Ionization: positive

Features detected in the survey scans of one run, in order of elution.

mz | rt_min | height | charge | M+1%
157.083 | 14.73 | 2.9e1 | - | -
606.601 | 14.73 | 2.5e1 | - | -
586.515 | 14.73 | 1.8e1 | - | -
581.582 | 14.73 | 1.6e1 | - | -
313.266 | 14.74 | 4.9e1 | - | -
526.524 | 14.74 | 2.6e1 | - | -
512.519 | 14.74 | 2.6e1 | - | -
498.494 | 14.74 | 2.2e1 | - | -
399.298 | 14.74 | 1.1e1 | - | -
223.982 | 14.75 | 4.8e1 | - | -
534.499 | 14.75 | 3.2e1 | - | -
484.483 | 14.75 | 2.2e1 | - | -
117.959 | 14.75 | 9.1e0 | - | -
426.393 | 14.75 | 7.1e0 | - | -
506.471 | 14.76 | 4.1e1 | - | -
522.498 | 14.76 | 3.7e1 | - | -
510.489 | 14.76 | 3.5e1 | - | -
548.502 | 14.76 | 3.0e1 | - | -
648.629 | 14.76 | 2.5e1 | - | -
490.429 | 14.76 | 1.8e1 | - | -
607.585 | 14.76 | 1.8e1 | - | -
686.619 | 14.76 | 1.4e1 | - | -
589.546 | 14.76 | 1.1e1 | - | -
479.428 | 14.76 | 1.0e1 | - | -
507.263 | 14.76 | 5.1e1 | - | -
145.959 | 14.76 | 2.4e1 | - | -
497.485 | 14.76 | 1.4e1 | - | -
450.396 | 14.76 | 1.2e1 | - | -
634.629 | 14.77 | 3.2e1 | - | -
532.490 | 14.77 | 3.0e1 | - | -
468.448 | 14.77 | 2.8e1 | - | -
674.649 | 14.77 | 1.4e1 | - | -
780.511 | 14.77 | 9.1e0 | - | -
480.445 | 14.78 | 3.9e1 | - | -
562.535 | 14.78 | 3.0e1 | - | -
508.485 | 14.79 | 3.9e1 | 1 | 44
532.471 | 14.79 | 3.3e1 | - | -
518.462 | 14.79 | 2.8e1 | - | -
574.527 | 14.79 | 2.5e1 | - | -
124.964 | 14.79 | 8.1e0 | - | -
